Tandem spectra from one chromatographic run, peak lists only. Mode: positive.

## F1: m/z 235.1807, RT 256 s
productMz: [235.1819,192.1250,57.0705,179.1055,224.9015,207.1000,120.0810,175.8002,193.1326,61.9781]
relInt: [100,17,17,8,7,4,4,4,4,4]

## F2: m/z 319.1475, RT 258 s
productMz: [229.0971,272.1511,271.1429,319.1460,224.9065,228.0901,124.0591,229.1220]
relInt: [100,38,23,13,10,5,5,4]

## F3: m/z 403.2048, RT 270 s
productMz: [249.1307,403.2051,278.1566,70.0658,224.9097,161.0988,385.1964,95.0166,346.1864,81.0704,71.1038]
relInt: [100,31,22,18,9,8,7,6,6,6,5]

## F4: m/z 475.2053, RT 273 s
productMz: [105.0702,475.2044,323.1381,371.1418,394.2266,413.2942,413.7819]
relInt: [100,28,15,11,6,5,5]

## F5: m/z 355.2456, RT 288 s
productMz: [355.2443,220.8109,91.0578,285.0114,92.1156,186.1101,138.8266,186.9749,84.9182]
relInt: [100,17,10,5,5,5,4,4,4]

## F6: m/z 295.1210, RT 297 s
productMz: [70.0406,127.0124,71.0440,128.0157,295.1211,71.0377]
relInt: [100,15,15,12,10,7]

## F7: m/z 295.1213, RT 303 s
productMz: [70.0405,127.0126,71.0439,128.0160,295.1201,71.0374,224.8876,224.9095]
relInt: [100,18,14,13,10,8,5,4]

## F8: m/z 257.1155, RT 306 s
productMz: [257.1160,239.1053,211.1120,80.9482,230.1002,215.0707,187.0750,85.1048,189.9581,82.9455]
relInt: [100,34,24,20,13,13,10,7,6,6]

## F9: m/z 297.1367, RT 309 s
productMz: [70.0406,71.0439,127.0124,71.0376,128.0158,297.1368]
relInt: [100,16,10,8,8,6]

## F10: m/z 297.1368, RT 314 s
productMz: [70.0406,71.0439,127.0124,297.1367,128.0157,71.0375,218.8793]
relInt: [100,14,10,8,6,6,5]

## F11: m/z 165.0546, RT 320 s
productMz: [165.0545,150.0311,122.0363,79.0548,107.0494,135.0446,107.0127,109.0652,95.0493,125.0598,137.0596,107.0603,148.0867,105.0341,81.0702,124.0868]
relInt: [100,14,6,2,2,2,1,1,1,1,1,1,1,1,1,1]

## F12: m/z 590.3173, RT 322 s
productMz: [74.0970,57.0706,219.7946]
relInt: [100,11,10]

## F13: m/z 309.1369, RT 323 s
productMz: [70.0406,309.1369,127.0125,71.0441,123.0246,128.0156,71.0375,221.8780]
relInt: [100,21,19,13,12,11,6,4]

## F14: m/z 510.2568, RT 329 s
productMz: [167.9795,510.2563,124.9376,185.9899,449.2024,142.9478,467.2116,224.9457,176.9917,296.9128,174.0749]
relInt: [100,90,87,49,42,21,16,8,8,6,6]

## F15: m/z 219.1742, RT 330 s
productMz: [219.1741,123.0241,203.1421,140.9996,95.0490,163.1122,120.0805,135.1167,116.9530,82.9453,145.1010,119.0853,159.1164]
relInt: [100,14,14,8,8,7,7,7,6,6,6,6,6]

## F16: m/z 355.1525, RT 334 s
productMz: [355.1525,142.9386,217.9543,217.9294,303.3170,308.9008,143.8183,304.9854,184.8097,91.0576]
relInt: [100,68,23,8,6,5,3,3,3,3]

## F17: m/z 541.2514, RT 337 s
productMz: [449.2040,198.9743,541.2480,222.9205,124.9371,247.3037,182.1813,338.9759,135.9465]
relInt: [100,97,16,9,8,4,4,4,3]

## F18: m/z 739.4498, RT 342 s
productMz: [198.9741,739.4470,219.2188,176.9927,287.1933,216.9846,423.1832,475.2422,497.2215,431.0393,257.0166,494.3783]
relInt: [100,27,15,6,6,5,4,4,4,3,3,3]

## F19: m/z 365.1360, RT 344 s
productMz: [365.1353,220.8743,74.0970,289.1593,296.9137]
relInt: [100,20,13,5,5]

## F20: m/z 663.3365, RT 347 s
productMz: [663.3359,543.3865,136.0618,218.2598,303.3188,89.0604,80.9673]
relInt: [100,22,17,13,5,3,2]

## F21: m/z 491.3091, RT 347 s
productMz: [105.0702,491.3082,339.2439,387.2451,329.2222,285.2323,224.9440,311.2120]
relInt: [100,92,22,17,9,9,4,4]

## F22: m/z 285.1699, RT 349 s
productMz: [171.0138,155.0186,237.0967,153.0031,221.1031,194.0296,173.0365]
relInt: [100,19,16,6,6,3,3]

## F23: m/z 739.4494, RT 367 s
productMz: [198.9741,739.4490,218.7869,216.9842,423.1883,118.0499,124.9375,287.1955,176.9926,475.2415]
relInt: [100,31,12,9,8,7,5,5,5,4]

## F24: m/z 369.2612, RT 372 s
productMz: [369.2580,303.3268,248.2021]
relInt: [100,7,5]

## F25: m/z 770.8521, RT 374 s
productMz: [226.9511,90.9771,158.9643,217.8311,217.8038,303.3415,294.9371,396.2491,451.4586,297.1835]
relInt: [100,60,52,19,14,9,6,4,4,4]

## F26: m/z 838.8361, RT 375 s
productMz: [226.9512,90.9773,158.9638,362.9261,303.3194,430.9162,404.0333,828.5003,635.4250,809.1510,83.0329,294.9408]
relInt: [100,53,45,18,11,7,6,6,6,6,5,5]

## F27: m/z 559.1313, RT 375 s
productMz: [559.1320,90.9771,82.9454,218.9207,158.9642,221.0284,74.0969,226.9515,303.3245,365.1806,289.8436,58.9799]
relInt: [100,26,16,15,15,15,12,11,5,5,4,4]

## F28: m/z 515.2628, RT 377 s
productMz: [515.2626,142.9388,184.8890,395.3134,435.3024,446.2468,68.0384]
relInt: [100,17,6,5,3,3,2]

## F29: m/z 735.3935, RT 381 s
productMz: [735.3922,615.4439,303.3437,326.6566,516.4139,224.1916,343.9513]
relInt: [100,22,4,3,3,2,2]

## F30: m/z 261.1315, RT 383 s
productMz: [261.1306,136.0764,70.0655,107.0495,98.0603]
relInt: [100,15,13,4,3]

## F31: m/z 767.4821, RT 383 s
productMz: [198.9742,767.4772,217.9138,216.9849,303.3454,124.9374,524.4719,554.8517,741.1636,443.7750,482.9742,757.5742,76.9734,89.9824,126.9307]
relInt: [100,38,38,8,7,6,5,5,5,5,4,4,4,4,4]

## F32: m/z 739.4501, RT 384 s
productMz: [198.9742,739.4513,218.9985,216.9848,423.1859,287.1953,176.9916,124.9373,497.2231]
relInt: [100,33,14,7,7,7,5,5,4]

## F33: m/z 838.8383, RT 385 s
productMz: [226.9512,158.9640,90.9772,362.9258,224.9558,160.9662,204.2197,110.9707]
relInt: [100,47,41,15,6,4,4,4]

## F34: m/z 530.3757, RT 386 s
productMz: [74.0970,401.2238,57.0705,345.1604,457.2823,289.0993]
relInt: [100,34,13,12,6,5]

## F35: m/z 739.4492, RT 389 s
productMz: [198.9742,739.4495,221.2355,423.1900,287.1941,475.2437,216.9850,118.0493,513.8885,218.9331]
relInt: [100,33,10,6,6,4,4,4,3,3]

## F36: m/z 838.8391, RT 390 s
productMz: [226.9513,158.9638,90.9770,222.0566,362.9242,150.1727,430.9128,645.1635,191.1691,173.1937,317.8375,156.0270]
relInt: [100,52,50,15,14,6,6,6,5,5,5,5]

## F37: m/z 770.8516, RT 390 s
productMz: [226.9514,90.9769,158.9639,222.1515,362.9249,226.9262,670.2572,485.3231,386.0523,486.9195,63.9972]
relInt: [100,53,51,14,6,6,4,4,4,4,3]

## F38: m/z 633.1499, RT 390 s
productMz: [633.1505,220.2513,234.9821,449.0306,368.7967,399.3595,55.9886]
relInt: [100,13,5,5,4,4,4]

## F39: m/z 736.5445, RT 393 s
productMz: [74.0970,57.0706,495.2598,278.6977,224.9572,224.1577,224.9786,157.8340,65.9784]
relInt: [100,15,8,7,7,7,7,6,6]

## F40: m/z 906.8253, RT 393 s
productMz: [226.9512,158.9639,90.9771,220.7801,362.9266,430.9117,373.0066,116.0064]
relInt: [100,53,45,23,14,10,5,5]

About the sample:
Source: Escherichia coli
Mass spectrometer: Q Exactive HF
Preparation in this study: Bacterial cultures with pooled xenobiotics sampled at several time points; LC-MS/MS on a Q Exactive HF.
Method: Q Exactive HF
Time: time point 8
Title: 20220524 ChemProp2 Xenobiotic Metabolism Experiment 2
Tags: cyproconazole, Asulam, sulfamethoxazole, sulfadimethoxine
